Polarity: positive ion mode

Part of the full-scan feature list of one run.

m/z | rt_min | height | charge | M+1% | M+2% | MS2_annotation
1147.538 | 9.67 | 2.2e5 | 1 | 81 | 33 |
988.433 | 9.67 | 2.0e5 | 2 | 133 | - |
1106.512 | 9.70 | 5.3e5 | 1 | 84 | 36 |
732.558 | 9.70 | 4.8e5 | 1 | 49 | - |
739.653 | 9.72 | 7.6e5 | - | - | - |
473.439 | 9.72 | 5.9e5 | 1 | 48 | 10 |
534.491 | 9.72 | 3.9e5 | 1 | 47 | - |
397.385 | 9.72 | 2.2e5 | 1 | 31 | - |
807.579 | 9.75 | 7.7e5 | 1 | 46 | - |
625.555 | 9.75 | 4.0e5 | 1 | 44 | 14 |
764.563 | 9.75 | 3.2e5 | 1 | 68 | - |
313.276 | 9.78 | 4.9e5 | 1 | 31 | 4 | C19H37O3+
806.573 | 9.81 | 7.7e5 | - | - | - | PC 38:6, C46H80NO8P [M+H]+
557.538 | 9.81 | 7.3e5 | 1 | 37 | 7 |
706.599 | 9.81 | 6.3e5 | 1 | 36 | 10 |
538.523 | 9.81 | 6.2e5 | 1 | 49 | 10 | C34H68NO3+
339.291 | 9.81 | 3.8e5 | 1 | 26 | - | C21H39O3+
430.379 | 9.81 | 3.4e5 | - | - | - |
488.486 | 9.81 | 2.2e5 | 1 | 39 | - |
748.590 | 9.83 | 7.2e5 | 1 | 64 | 18 | PC 33:0, C41H82NO8P [M+H]+
429.376 | 9.83 | 6.4e5 | - | - | - | C29H49O2+
537.488 | 9.83 | 4.9e5 | - | - | - |
832.590 | 9.83 | 3.0e5 | 1 | 54 | - |
782.574 | 9.86 | 5.9e5 | 1 | 61 | - |
758.572 | 9.89 | 9.1e5 | - | - | - | PC 34:2, C42H80NO8P [M+H]+
513.551 | 9.89 | 4.6e5 | - | - | - |
758.649 | 9.89 | 2.3e5 | 1 | 34 | 10 |
678.516 | 9.92 | 1.0e6 | 1 | 62 | 21 | PE 31:0, C36H72NO8P [M+H]+
537.502 | 9.92 | 7.7e5 | - | - | - |
514.545 | 9.92 | 6.6e5 | 1 | 31 | 5 |
539.498 | 9.92 | 3.7e5 | 1 | 13 | - |
758.748 | 9.92 | 2.1e5 | - | - | - |
537.555 | 9.92 | 2.0e5 | 1 | 35 | - |
495.529 | 9.92 | 2.0e5 | 1 | 36 | - |
512.533 | 9.92 | 1.9e5 | - | - | - |
758.587 | 9.94 | 1.2e6 | - | - | - |
759.579 | 9.94 | 8.9e5 | 1 | 55 | 12 |
490.476 | 9.94 | 5.1e5 | 1 | 38 | 8 | C31H60N3O+
753.611 | 9.97 | 5.1e5 | - | - | - |
741.595 | 9.97 | 2.4e5 | 1 | 53 | 21 |
784.595 | 10.00 | 1.0e6 | 1 | 75 | 29 |
513.538 | 10.00 | 6.8e5 | - | - | - |
536.507 | 10.00 | 5.3e5 | - | - | - | Cer 34:2;O2, C34H65NO3 [M+H]+
533.532 | 10.00 | 2.0e5 | - | - | - |
755.624 | 10.03 | 5.2e5 | 1 | 21 | 5 |
753.692 | 10.03 | 3.2e5 | 1 | 25 | - |
753.792 | 10.03 | 2.3e5 | - | - | - |
716.527 | 10.06 | 6.3e5 | 1 | 44 | 11 | C39H75NO8P+
575.507 | 10.06 | 4.9e5 | 1 | 53 | - | C35H68NaO4+
752.611 | 10.06 | 3.2e5 | - | - | - |
754.619 | 10.11 | 6.9e5 | - | - | - |
571.554 | 10.11 | 6.5e5 | 1 | 33 | 6 |
552.539 | 10.11 | 4.4e5 | 1 | 40 | 13 | C35H70NO3+
790.579 | 10.11 | 2.6e5 | 1 | 52 | - | PC O-38:7, C46H80NO7P [M+H]+
753.625 | 10.14 | 8.1e5 | - | - | - |
534.491 | 10.14 | 4.0e5 | 1 | 41 | - | C34H64NO3+
570.551 | 10.17 | 9.1e5 | - | - | - | C35H72NO4+
639.571 | 10.19 | 4.6e5 | 1 | 48 | 15 |
711.571 | 10.19 | 3.8e5 | 1 | 43 | 12 |
556.514 | 10.19 | 2.0e5 | 1 | 42 | 14 |
366.142 | 10.22 | 4.8e5 | 1 | 18 | 4 | Glycan Lacto-N-biose, C14H25NO11 [M+H-H2O]+
664.532 | 10.22 | 2.9e5 | 1 | 44 | 13 | PC O-28:0, C36H74NO7P [M+H]+
605.553 | 10.22 | 2.4e5 | 1 | 46 | - |
766.579 | 10.28 | 4.6e5 | 1 | 52 | - | PC O-36:5, C44H80NO7P [M+H]+
409.385 | 10.28 | 4.1e5 | 1 | 34 | 6 | C30H49+
665.587 | 10.28 | 2.1e5 | 1 | 47 | - |
473.403 | 10.33 | 6.3e5 | - | - | - | C31H53O3+
474.405 | 10.33 | 3.3e5 | 1 | 20 | - |
556.533 | 10.33 | 2.2e5 | 1 | 39 | - |
731.610 | 10.36 | 3.0e5 | 1 | 48 | 14 | SM 36:1;O2, C41H83N2O6P [M+H]+
521.517 | 10.39 | 8.2e5 | 1 | 35 | 6 |
734.575 | 10.39 | 6.5e5 | 1 | 61 | 17 |
502.501 | 10.39 | 2.5e5 | 1 | 39 | - |
184.074 | 10.39 | 2.0e5 | 1 | 6 | - |
757.628 | 10.42 | 6.8e5 | 1 | 66 | 19 | SM 38:2;O2, C43H85N2O6P [M+H]+
577.523 | 10.47 | 2.8e5 | 1 | 41 | - | C37H69O4+
760.591 | 10.50 | 8.7e5 | - | - | - | PC 34:1, C42H82NO8P [M+H]+
761.597 | 10.53 | 9.1e5 | 1 | 48 | 11 |
760.631 | 10.53 | 3.4e5 | - | - | - |
551.507 | 10.55 | 1.9e5 | - | - | - |
423.401 | 10.58 | 5.1e5 | 1 | 40 | 7 | C31H51+
1103.782 | 10.61 | 2.4e5 | 1 | 73 | 29 |
768.595 | 10.64 | 2.2e5 | 1 | 49 | - |
546.528 | 10.69 | 4.7e5 | 1 | 45 | - | Cer 36:2;O2, C36H69NO3 [M+H-H2O]+
653.587 | 10.69 | 4.5e5 | 1 | 49 | 13 |
663.458 | 10.72 | 7.4e5 | - | - | - |
885.558 | 10.72 | 4.6e5 | 1 | 65 | 23 |
718.542 | 10.72 | 2.1e5 | 1 | 44 | 13 |
664.462 | 10.75 | 5.7e5 | 1 | 30 | 5 |
540.539 | 10.75 | 5.5e5 | 1 | 45 | 10 |
607.395 | 10.75 | 3.9e5 | 1 | 44 | 10 |
721.511 | 10.75 | 3.0e5 | 1 | 51 | - |
810.606 | 10.83 | 2.6e5 | 1 | 53 | - | PC 38:4, C46H84NO8P [M+H]+
584.565 | 10.83 | 2.3e5 | 1 | 38 | 12 |
786.607 | 10.88 | 7.2e5 | 1 | 67 | 21 | PC 36:2, C44H84NO8P [M+H]+
488.486 | 10.88 | 5.4e5 | 1 | 44 | 8 |
718.580 | 10.94 | 3.1e5 | 1 | 45 | - | PC O-32:1, C40H80NO7P [M+H]+
628.592 | 10.99 | 5.9e5 | 1 | 57 | - | C38H78NO5+
679.602 | 10.99 | 3.5e5 | 1 | 55 | - |
795.642 | 11.02 | 4.4e5 | 1 | 58 | 19 |
313.276 | 11.08 | 5.1e5 | - | - | - | C19H37O3+
744.595 | 11.08 | 4.5e5 | 1 | 51 | - |
566.554 | 11.08 | 3.9e5 | 1 | 41 | 11 | C36H72NO3+
314.279 | 11.08 | 1.9e5 | 1 | 13 | - |
693.568 | 11.10 | 4.9e5 | 1 | 49 | 13 |
729.639 | 11.10 | 1.9e5 | 1 | 49 | 15 |
512.200 | 11.16 | 4.7e5 | 1 | 25 | 6 | C20H34NO14+
339.291 | 11.16 | 2.5e5 | 1 | 24 | - |
746.609 | 11.19 | 2.7e5 | 1 | 46 | 20 |
544.512 | 11.21 | 2.3e5 | 1 | 42 | - | n-(4-Hydroxyphenethyl)octacosanamide, C36H65NO2 [M+H]+
812.621 | 11.27 | 2.7e5 | 1 | 53 | 17 | PC 38:3, C46H86NO8P [M+H]+
367.145 | 11.30 | 3.3e5 | 1 | 19 | 3 |
667.602 | 11.30 | 3.2e5 | 1 | 49 | 15 |
204.088 | 11.30 | 2.3e5 | 1 | 10 | - | C8H14NO5+
692.563 | 11.35 | 2.3e5 | - | - | - | PC O-30:0, C38H78NO7P [M+H]+
366.141 | 11.38 | 6.9e5 | - | - | - | Glycan Lacto-N-biose, C14H25NO11 [M+H-H2O]+
559.512 | 11.43 | 2.1e5 | 1 | 43 | - | C37H67O3+
424.454 | 11.46 | 3.4e5 | 1 | 32 | 5 |
903.568 | 11.46 | 2.6e5 | 1 | 59 | 20 |
762.606 | 11.52 | 2.9e5 | 1 | 48 | 15 | PC 34:0, C42H84NO8P [M+H]+
759.642 | 11.52 | 2.1e5 | 1 | 50 | 15 | SM 38:1;O2, C43H87N2O6P [M+H]+
785.658 | 11.54 | 3.4e5 | 1 | 52 | 16 | SM 40:2;O2, C45H89N2O6P [M+H]+
548.544 | 11.57 | 5.4e5 | 1 | 49 | - | Cer 36:1;O2, C36H71NO3 [M+H-H2O]+
642.607 | 11.62 | 1.9e5 | 1 | 45 | 14 |
574.561 | 11.65 | 7.0e5 | - | - | - | C38H72NO2+
575.563 | 11.65 | 4.8e5 | 1 | 27 | 7 |
656.622 | 11.65 | 2.3e5 | 1 | 46 | - | C40H81NO5 [M+H]+
628.592 | 11.68 | 5.9e5 | 1 | 54 | 14 | C38H77NO5 [M+H]+
788.622 | 11.71 | 5.3e5 | 1 | 60 | 25 | PC 36:1, C44H86NO8P [M+H]+
1131.814 | 11.71 | 3.2e5 | 1 | 77 | 31 |
512.200 | 11.79 | 1.9e5 | 1 | 24 | 6 | C20H34NO14+
626.461 | 11.82 | 2.3e5 | 1 | 46 | 12 |
811.674 | 11.87 | 3.2e5 | 1 | 53 | 17 | SM 42:3;O2, C47H91N2O6P [M+H]+
366.142 | 11.95 | 6.3e5 | 1 | 27 | 5 | Glycan Lacto-N-biose, C14H25NO11 [M+H-H2O]+
681.619 | 12.01 | 2.4e5 | - | - | - |
346.335 | 12.04 | 3.1e5 | 1 | 23 | 4 |
299.260 | 12.04 | 2.8e5 | 1 | 22 | - | C18H35O3+
570.552 | 12.06 | 5.6e5 | 1 | 46 | 13 |
568.570 | 12.06 | 5.2e5 | 1 | 50 | - | Cer 36:0;O2, C36H73NO3 [M+H]+
313.275 | 12.09 | 2.7e5 | 1 | 21 | 3 |
612.595 | 12.17 | 5.9e5 | 1 | 46 | 12 | C38H78NO4+
805.684 | 12.20 | 2.0e5 | 1 | 53 | 18 |
656.621 | 12.28 | 7.2e5 | - | - | - | C40H81NO5 [M+H]+
634.654 | 12.28 | 4.7e5 | 1 | 51 | 12 |
516.517 | 12.28 | 4.2e5 | 1 | 42 | 9 |
823.677 | 12.34 | 9.0e5 | 1 | 73 | 29 |
184.074 | 12.34 | 2.2e5 | 1 | 7 | - |
657.628 | 12.39 | 7.3e5 | 1 | 39 | 8 |
656.635 | 12.39 | 5.8e5 | - | - | - |
638.612 | 12.39 | 4.7e5 | 1 | 48 | - | C40H80NO4+
840.659 | 12.39 | 3.9e5 | 1 | 53 | 19 | C46H91NNaO10+
818.676 | 12.39 | 2.3e5 | 1 | 53 | 17 | C46H91NO10 [M+H]+
876.730 | 12.39 | 2.2e5 | 1 | 57 | 19 |
682.639 | 12.42 | 5.7e5 | 1 | 57 | - | C42H84NO5+
592.570 | 12.42 | 2.5e5 | 1 | 45 | - | Cer 38:2;O2, C38H73NO3 [M+H]+
642.607 | 12.45 | 2.4e5 | 1 | 43 | - |
512.201 | 12.56 | 5.7e5 | 1 | 30 | 7 | Glycan Le-A Trisaccharide, C20H35NO15 [M+H-H2O]+
654.607 | 12.56 | 3.6e5 | 1 | 44 | - |
734.707 | 12.61 | 3.8e5 | - | - | - |
573.548 | 12.72 | 6.7e5 | 1 | 37 | - |
572.556 | 12.72 | 5.7e5 | - | - | - |
640.628 | 12.72 | 5.2e5 | 1 | 53 | 13 | C40H81NO4 [M+H]+
684.654 | 12.75 | 2.4e5 | 1 | 45 | - | C42H86NO5+
366.142 | 12.81 | 7.0e5 | 1 | 37 | 7 | Glycan Lacto-N-biose, C14H25NO11 [M+H-H2O]+
572.542 | 12.86 | 6.8e5 | - | - | - |
734.707 | 12.94 | 4.0e5 | 1 | 53 | 15 |
813.688 | 13.00 | 8.1e5 | - | - | - | SM 42:2;O2, C47H93N2O6P [M+H]+
787.676 | 13.08 | 8.7e5 | 1 | 67 | 23 |
814.694 | 13.08 | 7.9e5 | 1 | 43 | - |
813.702 | 13.08 | 5.7e5 | - | - | - |
184.074 | 13.08 | 3.4e5 | 1 | 6 | - |
452.486 | 13.11 | 6.0e5 | 1 | 48 | 8 |
656.620 | 13.16 | 7.3e5 | - | - | - | C40H81NO5 [M+H]+
576.575 | 13.16 | 4.6e5 | 1 | 46 | - |
670.640 | 13.19 | 8.8e5 | 1 | 64 | 20 | C41H83NO5 [M+H]+
602.591 | 13.19 | 4.0e5 | 1 | 46 | 19 | Cer 40:2;O2, C40H77NO3 [M+H-H2O]+
652.628 | 13.19 | 3.2e5 | 1 | 45 | - |
748.722 | 13.22 | 6.5e5 | - | - | - |
682.640 | 13.25 | 7.1e5 | 1 | 67 | - | C42H83NO5 [M+H]+
749.723 | 13.25 | 6.5e5 | - | - | - |
638.613 | 13.25 | 5.7e5 | 1 | 55 | - | C40H80NO4+
1159.845 | 13.25 | 4.9e5 | 1 | 84 | 37 |
664.628 | 13.25 | 2.3e5 | - | - | - |
887.574 | 13.27 | 7.6e5 | 1 | 71 | 27 |
656.635 | 13.27 | 7.1e5 | - | - | - |
506.497 | 13.30 | 6.8e5 | - | - | - |
657.625 | 13.30 | 6.8e5 | 1 | 55 | 11 |
507.500 | 13.30 | 4.2e5 | 1 | 21 | 17 |
623.565 | 13.30 | 2.3e5 | 1 | 48 | 15 |
668.623 | 13.30 | 2.3e5 | 1 | 45 | - |
654.643 | 13.36 | 5.2e5 | 1 | 52 | - |
792.676 | 13.36 | 3.6e5 | 1 | 55 | 18 |
749.737 | 13.38 | 1.0e6 | - | - | - |
1008.757 | 13.38 | 9.3e5 | 1 | 80 | 34 |
748.721 | 13.38 | 9.3e5 | - | - | - |
700.649 | 13.38 | 5.6e5 | 1 | 55 | 15 |
750.729 | 13.38 | 5.6e5 | 1 | 24 | 4 |
766.733 | 13.38 | 2.6e5 | 1 | 53 | 16 |
586.559 | 13.38 | 2.6e5 | 1 | 44 | 16 |
748.796 | 13.38 | 2.6e5 | 1 | 36 | 11 |
